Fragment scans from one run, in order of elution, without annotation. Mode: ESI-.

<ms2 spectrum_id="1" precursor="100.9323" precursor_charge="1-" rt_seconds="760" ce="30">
<mz>99.9245 100.9323</mz>
<rel>40 100</rel>
</ms2>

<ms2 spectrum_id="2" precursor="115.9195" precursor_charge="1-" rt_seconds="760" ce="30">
<mz>89.0135 99.9245 115.9195</mz>
<rel>2 23 100</rel>
</ms2>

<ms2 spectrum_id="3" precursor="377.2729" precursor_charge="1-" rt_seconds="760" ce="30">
<mz>80.0777 88.9189 100.9326 115.9193 158.9747 213.0791 278.9226 304.2500 356.8818</mz>
<rel>7 7 16 44 37 100 9 12 9</rel>
</ms2>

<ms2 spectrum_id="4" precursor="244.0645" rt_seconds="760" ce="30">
<mz>100.9324 115.9195 116.9274 132.9221 158.9745 166.0322 184.0428 217.9007</mz>
<rel>42 100 6 4 39 4 30 11</rel>
</ms2>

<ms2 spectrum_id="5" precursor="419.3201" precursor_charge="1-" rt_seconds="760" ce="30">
<mz>71.5286 75.2312 113.0593 116.9360 220.6659 283.1280</mz>
<rel>81 67 77 68 100 72</rel>
</ms2>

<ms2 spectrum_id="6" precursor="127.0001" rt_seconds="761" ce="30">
<mz>74.6053 78.4755</mz>
<rel>100 100</rel>
</ms2>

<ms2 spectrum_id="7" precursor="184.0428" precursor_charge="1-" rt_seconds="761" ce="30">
<mz>72.9917 76.9687 78.9843 94.9794 113.9249 116.0341 116.9275 164.0165 166.0321 182.0274 184.0428</mz>
<rel>1 7 1 4 1 1 1 1 14 2 100</rel>
</ms2>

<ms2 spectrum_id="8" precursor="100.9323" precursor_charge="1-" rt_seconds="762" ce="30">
<mz>99.9246 100.9114 100.9323</mz>
<rel>45 1 100</rel>
</ms2>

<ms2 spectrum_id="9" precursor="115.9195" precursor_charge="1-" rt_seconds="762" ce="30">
<mz>89.0131 99.9245 115.9195</mz>
<rel>4 23 100</rel>
</ms2>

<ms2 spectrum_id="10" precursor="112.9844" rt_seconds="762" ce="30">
<mz>84.9894 111.2373</mz>
<rel>93 100</rel>
</ms2>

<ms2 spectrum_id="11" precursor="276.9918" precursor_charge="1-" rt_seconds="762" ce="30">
<mz>112.9844 127.0001 127.0358 141.0158</mz>
<rel>57 100 3 11</rel>
</ms2>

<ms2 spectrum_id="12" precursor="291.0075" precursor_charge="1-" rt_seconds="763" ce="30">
<mz>72.9918 127.0001 127.0358 141.0158</mz>
<rel>4 100 4 46</rel>
</ms2>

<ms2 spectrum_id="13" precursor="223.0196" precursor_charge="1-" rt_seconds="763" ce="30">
<mz>99.0051 99.9247 141.0158 141.0518 176.9493 199.8502</mz>
<rel>4 3 100 3 4 4</rel>
</ms2>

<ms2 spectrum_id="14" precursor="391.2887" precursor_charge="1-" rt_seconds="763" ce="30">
<mz>100.9325 115.9195 156.0531 158.9747 331.2672</mz>
<rel>38 60 9 100 69</rel>
</ms2>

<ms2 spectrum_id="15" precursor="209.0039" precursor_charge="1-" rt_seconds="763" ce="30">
<mz>76.9688 84.9894 99.0053 127.0001 127.0363 141.0157 166.9835 191.0564</mz>
<rel>3 6 5 100 7 19 4 4</rel>
</ms2>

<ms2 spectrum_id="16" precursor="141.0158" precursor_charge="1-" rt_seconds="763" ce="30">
<mz>79.0996 79.9931 97.1727</mz>
<rel>95 91 100</rel>
</ms2>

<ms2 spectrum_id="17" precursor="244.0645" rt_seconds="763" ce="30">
<mz>100.9324 115.9195 116.9280 158.9747 166.0322 184.0428 216.2333 217.9003</mz>
<rel>44 100 4 39 8 69 5 10</rel>
</ms2>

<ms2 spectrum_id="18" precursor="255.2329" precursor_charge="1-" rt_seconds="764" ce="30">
<mz>78.9576 115.9192 255.2329</mz>
<rel>1 2 100</rel>
</ms2>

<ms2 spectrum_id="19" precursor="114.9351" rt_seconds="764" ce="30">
<mz>97.9300 114.9351</mz>
<rel>1 100</rel>
</ms2>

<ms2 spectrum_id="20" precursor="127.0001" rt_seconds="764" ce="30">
<mz>82.4295 88.7058 116.0821</mz>
<rel>81 100 80</rel>
</ms2>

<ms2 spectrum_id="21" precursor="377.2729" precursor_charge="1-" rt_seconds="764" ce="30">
<mz>77.9173 158.9745 289.9028 348.1302</mz>
<rel>75 100 87 77</rel>
</ms2>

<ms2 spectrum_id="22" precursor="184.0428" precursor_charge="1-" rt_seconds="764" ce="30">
<mz>76.9688 94.9792 113.9248 157.0514 166.0321 175.8583 182.0270 184.0428</mz>
<rel>6 4 1 1 12 1 3 100</rel>
</ms2>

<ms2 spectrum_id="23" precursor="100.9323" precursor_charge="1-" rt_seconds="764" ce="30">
<mz>83.9298 100.9323</mz>
<rel>1 100</rel>
</ms2>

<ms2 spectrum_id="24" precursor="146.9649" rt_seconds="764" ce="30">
<mz>80.8949 93.1638 117.3450</mz>
<rel>93 100 88</rel>
</ms2>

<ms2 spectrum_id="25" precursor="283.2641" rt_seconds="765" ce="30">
<mz>118.9689 200.9446 283.2642</mz>
<rel>1 15 100</rel>
</ms2>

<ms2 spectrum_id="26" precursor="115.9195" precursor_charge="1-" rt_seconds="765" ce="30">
<mz>73.0303 87.0707 89.0133 99.9248 115.9195</mz>
<rel>2 2 8 25 100</rel>
</ms2>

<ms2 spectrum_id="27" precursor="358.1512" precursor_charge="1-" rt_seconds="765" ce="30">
<mz>166.0322 184.0429 298.1306 325.9331</mz>
<rel>12 100 60 12</rel>
</ms2>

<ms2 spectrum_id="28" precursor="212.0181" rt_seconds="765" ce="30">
<mz>92.0493 134.0274 136.0427 141.0004 146.0965 148.1122 156.0116</mz>
<rel>28 5 21 31 45 100 21</rel>
</ms2>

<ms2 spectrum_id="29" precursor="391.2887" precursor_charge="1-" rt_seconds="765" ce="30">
<mz>170.7674 217.4357 302.7482 331.2689</mz>
<rel>9 20 9 100</rel>
</ms2>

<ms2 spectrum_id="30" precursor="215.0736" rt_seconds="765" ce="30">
<mz>92.0494 93.0524 135.1264 138.0379 139.0420 143.9997 147.1006 149.1155 154.9457 159.0089 182.8572 215.0733</mz>
<rel>1 1 1 2 1 1 5 11 1 1 1 100</rel>
</ms2>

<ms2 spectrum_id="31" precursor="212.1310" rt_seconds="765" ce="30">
<mz>92.0493 134.0269 136.0425 141.0004 146.0965 148.1122 156.0115</mz>
<rel>31 6 21 32 49 100 20</rel>
</ms2>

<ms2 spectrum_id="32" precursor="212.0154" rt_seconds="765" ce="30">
<mz>92.0492 136.0425 141.0003 146.0965 148.1121 156.0114</mz>
<rel>27 19 28 45 100 16</rel>
</ms2>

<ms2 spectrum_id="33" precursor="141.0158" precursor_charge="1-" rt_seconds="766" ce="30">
<mz>96.0774 127.3101</mz>
<rel>93 100</rel>
</ms2>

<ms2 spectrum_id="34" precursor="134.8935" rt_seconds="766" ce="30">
<mz>121.0147 125.0782 134.8935</mz>
<rel>1 1 100</rel>
</ms2>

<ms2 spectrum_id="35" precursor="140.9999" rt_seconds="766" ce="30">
<mz>99.0051 99.9250 115.9196</mz>
<rel>74 60 100</rel>
</ms2>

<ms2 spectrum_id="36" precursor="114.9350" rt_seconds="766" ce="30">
<mz>97.9301 114.9349</mz>
<rel>4 100</rel>
</ms2>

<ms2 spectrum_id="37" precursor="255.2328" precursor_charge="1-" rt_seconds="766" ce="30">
<mz>254.8648 255.1699 255.2329</mz>
<rel>1 1 100</rel>
</ms2>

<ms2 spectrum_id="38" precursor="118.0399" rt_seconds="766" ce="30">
<mz>88.9228 91.0288 100.9247 118.0398</mz>
<rel>5 23 100 59</rel>
</ms2>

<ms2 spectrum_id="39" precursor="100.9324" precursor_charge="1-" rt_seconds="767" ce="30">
<mz>99.9246 100.9324</mz>
<rel>48 100</rel>
</ms2>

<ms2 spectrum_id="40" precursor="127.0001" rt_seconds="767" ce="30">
<mz>98.1499 116.0880 116.4388 117.7945</mz>
<rel>100 84 92 91</rel>
</ms2>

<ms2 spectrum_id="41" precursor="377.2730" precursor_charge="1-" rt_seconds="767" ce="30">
<mz>89.1248 134.9479 157.1436 179.2195 294.9034 329.8102</mz>
<rel>25 25 30 29 100 22</rel>
</ms2>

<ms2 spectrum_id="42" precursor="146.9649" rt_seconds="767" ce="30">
<mz>86.1097 95.1568 99.8226</mz>
<rel>94 100 96</rel>
</ms2>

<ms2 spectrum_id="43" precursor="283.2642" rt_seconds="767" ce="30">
<mz>78.9579 118.9410 126.1101 200.9442 220.2595 277.7065 283.2643</mz>
<rel>1 1 1 14 1 1 100</rel>
</ms2>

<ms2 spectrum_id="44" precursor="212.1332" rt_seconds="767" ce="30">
<mz>92.0493 134.0271 136.0428 141.0004 146.0965 148.1122 156.0113</mz>
<rel>32 6 21 29 51 100 19</rel>
</ms2>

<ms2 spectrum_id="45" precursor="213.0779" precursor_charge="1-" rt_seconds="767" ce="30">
<mz>92.0493 93.0525 136.0425 137.0457 141.0008 142.0039 147.1002 148.1123 149.1157 156.0115 157.0150 213.0778</mz>
<rel>1 2 1 1 1 2 4 1 8 1 1 100</rel>
</ms2>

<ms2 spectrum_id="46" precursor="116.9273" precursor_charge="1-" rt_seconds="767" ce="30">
<mz>99.9245 116.9271</mz>
<rel>22 100</rel>
</ms2>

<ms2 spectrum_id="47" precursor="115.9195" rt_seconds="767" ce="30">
<mz>72.0216 89.0134 99.9246 115.9195</mz>
<rel>3 15 26 100</rel>
</ms2>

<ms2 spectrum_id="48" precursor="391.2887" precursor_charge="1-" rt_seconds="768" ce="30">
<mz>72.2678 106.4434 125.5183 126.6659 158.9736 193.6172 220.6825 246.3663 300.1482 331.2683</mz>
<rel>12 14 17 12 14 14 21 12 13 100</rel>
</ms2>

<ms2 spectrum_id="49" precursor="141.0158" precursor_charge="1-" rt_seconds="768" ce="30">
<mz>83.2138 127.4997</mz>
<rel>96 100</rel>
</ms2>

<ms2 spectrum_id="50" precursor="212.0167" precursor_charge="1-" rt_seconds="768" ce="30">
<mz>92.0493 136.0427 141.0005 146.0965 148.1121 156.0115</mz>
<rel>25 19 28 45 100 18</rel>
</ms2>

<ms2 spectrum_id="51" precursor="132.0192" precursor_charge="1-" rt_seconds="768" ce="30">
<mz>77.0130 91.0289 105.0450 132.0193</mz>
<rel>100 59 36 30</rel>
</ms2>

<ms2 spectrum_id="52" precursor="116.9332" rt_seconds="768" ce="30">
<mz>99.9246</mz>
<rel>100</rel>
</ms2>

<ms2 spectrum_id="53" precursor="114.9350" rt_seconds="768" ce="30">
<mz>73.0710 97.9299 114.9348</mz>
<rel>1 6 100</rel>
</ms2>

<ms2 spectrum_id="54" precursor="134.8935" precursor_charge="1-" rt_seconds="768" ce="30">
<mz>96.8914 99.9248 134.8935</mz>
<rel>1 1 100</rel>
</ms2>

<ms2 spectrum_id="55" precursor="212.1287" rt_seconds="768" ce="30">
<mz>92.0492 134.0269 136.0426 141.0006 146.0963 148.1122 156.0116</mz>
<rel>30 6 24 32 45 100 21</rel>
</ms2>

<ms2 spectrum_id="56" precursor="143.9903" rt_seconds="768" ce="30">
<mz>94.0404 132.0870</mz>
<rel>95 100</rel>
</ms2>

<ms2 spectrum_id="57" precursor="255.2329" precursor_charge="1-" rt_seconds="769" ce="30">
<mz>216.5423 255.2329</mz>
<rel>2 100</rel>
</ms2>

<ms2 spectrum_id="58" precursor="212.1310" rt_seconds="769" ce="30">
<mz>92.0493 134.0269 136.0428 141.0005 146.0964 148.1122 156.0115</mz>
<rel>32 6 20 32 46 100 23</rel>
</ms2>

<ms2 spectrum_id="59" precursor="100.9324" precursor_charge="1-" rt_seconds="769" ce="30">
<mz>99.9245 100.9324 100.9665</mz>
<rel>53 100 1</rel>
</ms2>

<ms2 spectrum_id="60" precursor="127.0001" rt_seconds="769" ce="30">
<mz>113.7832</mz>
<rel>100</rel>
</ms2>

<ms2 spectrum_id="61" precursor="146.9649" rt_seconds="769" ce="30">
<mz>88.4167 116.8338</mz>
<rel>100 98</rel>
</ms2>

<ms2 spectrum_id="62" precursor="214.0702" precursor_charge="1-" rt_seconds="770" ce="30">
<mz>92.0494 136.0221 138.0381 142.9958 146.0966 148.1123 150.1187 158.0069 214.0696</mz>
<rel>3 1 2 3 5 11 1 2 100</rel>
</ms2>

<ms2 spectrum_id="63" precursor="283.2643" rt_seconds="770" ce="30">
<mz>78.9576 200.9439 201.0242 283.2642</mz>
<rel>1 11 1 100</rel>
</ms2>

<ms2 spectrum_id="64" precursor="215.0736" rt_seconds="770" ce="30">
<mz>92.0494 93.0526 142.9960 143.1859 143.9994 147.0996 149.1155 159.0098 172.9128 180.1538 182.8579 188.0001 215.0735</mz>
<rel>1 2 1 1 1 4 10 1 1 1 3 1 100</rel>
</ms2>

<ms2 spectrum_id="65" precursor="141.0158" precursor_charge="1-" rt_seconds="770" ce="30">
<mz>72.2822 122.5361 128.9288</mz>
<rel>100 98 87</rel>
</ms2>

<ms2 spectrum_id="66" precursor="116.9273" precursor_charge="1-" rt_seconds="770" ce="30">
<mz>99.9245 116.9272</mz>
<rel>22 100</rel>
</ms2>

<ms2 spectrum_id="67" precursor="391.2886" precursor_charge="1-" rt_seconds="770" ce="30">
<mz>102.7169 110.1020 162.2604 219.4301 234.7142 255.5200 331.2672 362.5546 372.5214</mz>
<rel>27 25 23 62 25 22 100 26 30</rel>
</ms2>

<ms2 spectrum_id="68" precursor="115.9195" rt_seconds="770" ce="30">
<mz>71.9781 89.0134 99.9247 115.9194</mz>
<rel>4 25 32 100</rel>
</ms2>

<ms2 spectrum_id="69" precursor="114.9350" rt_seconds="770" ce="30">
<mz>97.9301 114.9345</mz>
<rel>11 100</rel>
</ms2>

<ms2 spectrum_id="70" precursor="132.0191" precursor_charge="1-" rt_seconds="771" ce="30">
<mz>77.0132 77.9060 91.0289</mz>
<rel>100 18 38</rel>
</ms2>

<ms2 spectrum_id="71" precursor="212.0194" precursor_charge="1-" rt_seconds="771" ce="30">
<mz>92.0492 136.0425 141.0005 146.0965 148.1121 156.0114</mz>
<rel>27 18 28 44 100 20</rel>
</ms2>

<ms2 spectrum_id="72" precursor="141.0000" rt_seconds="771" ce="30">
<mz>92.1136 97.1553 126.8837 129.3669</mz>
<rel>100 89 78 86</rel>
</ms2>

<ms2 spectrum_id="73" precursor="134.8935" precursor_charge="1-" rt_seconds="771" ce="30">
<mz>99.9246 134.8935</mz>
<rel>1 100</rel>
</ms2>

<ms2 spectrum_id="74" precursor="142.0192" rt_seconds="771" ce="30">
<mz>115.0291</mz>
<rel>100</rel>
</ms2>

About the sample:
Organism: Homo sapiens
Acquired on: Thermo Q Exactive HF hybrid Orbitrap
Genotype: HADHA mutant
Treatment: fatty acid supplementation
Time: 12 days
Mass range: lowmz
Method: reversed phase C18, negative mode
Material: iPSC-derived cardiomyocytes
Study: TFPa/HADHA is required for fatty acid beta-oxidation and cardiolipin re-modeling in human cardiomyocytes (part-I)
